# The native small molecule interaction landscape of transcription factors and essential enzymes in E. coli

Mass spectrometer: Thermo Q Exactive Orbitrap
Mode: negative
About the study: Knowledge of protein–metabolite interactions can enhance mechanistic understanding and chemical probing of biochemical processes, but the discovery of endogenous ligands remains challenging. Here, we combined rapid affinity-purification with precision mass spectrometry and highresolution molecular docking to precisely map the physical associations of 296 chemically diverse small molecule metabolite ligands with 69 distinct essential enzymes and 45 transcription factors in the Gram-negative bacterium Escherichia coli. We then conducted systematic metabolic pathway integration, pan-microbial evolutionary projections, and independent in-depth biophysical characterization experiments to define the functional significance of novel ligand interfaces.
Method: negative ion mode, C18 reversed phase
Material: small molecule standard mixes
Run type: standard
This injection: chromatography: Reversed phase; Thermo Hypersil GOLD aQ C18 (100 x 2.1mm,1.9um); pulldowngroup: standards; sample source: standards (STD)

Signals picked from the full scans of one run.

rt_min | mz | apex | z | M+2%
0.10 | 159.844 | 6.9e3 | - | -
0.13 | 274.093 | 5.9e3 | - | -
0.13 | 183.102 | 5.4e3 | - | -
0.15 | 352.934 | 4.5e3 | - | -
0.17 | 273.029 | 4.8e3 | - | -
0.19 | 387.114 | 6.0e3 | - | -
0.19 | 214.926 | 5.8e3 | - | -
0.19 | 394.854 | 5.7e3 | - | -
0.21 | 186.973 | 6.6e3 | - | -
0.21 | 460.794 | 6.6e3 | - | -
0.21 | 216.906 | 6.4e3 | - | -
0.21 | 224.913 | 4.9e3 | - | -
0.21 | 508.795 | 4.1e3 | - | -
0.22 | 330.894 | 8.7e3 | - | -
0.22 | 216.966 | 7.6e3 | - | -
0.22 | 398.868 | 6.4e3 | - | -
0.22 | 602.806 | 6.0e3 | - | -
0.22 | 161.935 | 5.8e3 | - | -
0.22 | 286.913 | 5.5e3 | - | -
0.22 | 201.076 | 5.4e3 | - | -
0.24 | 170.067 | 6.7e3 | - | -
0.24 | 496.802 | 5.9e3 | - | -
0.24 | 160.069 | 4.5e3 | - | -
0.26 | 175.018 | 1.1e4 | - | -
0.26 | 392.851 | 7.6e3 | - | -
0.26 | 246.881 | 5.6e3 | - | -
0.26 | 302.891 | 5.2e3 | - | -
0.30 | 271.065 | 6.2e3 | - | -
0.30 | 242.929 | 6.0e3 | - | -
0.30 | 348.923 | 5.1e3 | - | -
0.32 | 266.089 | 6.1e3 | - | -
0.32 | 163.896 | 5.0e3 | - | -
0.32 | 244.163 | 4.9e3 | - | -
0.33 | 202.116 | 7.6e3 | - | -
0.33 | 360.869 | 6.3e3 | - | -
0.33 | 412.821 | 5.8e3 | - | -
0.33 | 227.165 | 5.4e3 | - | -
0.37 | 220.929 | 3.3e4 | - | -
0.37 | 197.807 | 3.1e4 | - | -
0.37 | 238.895 | 2.1e4 | - | -
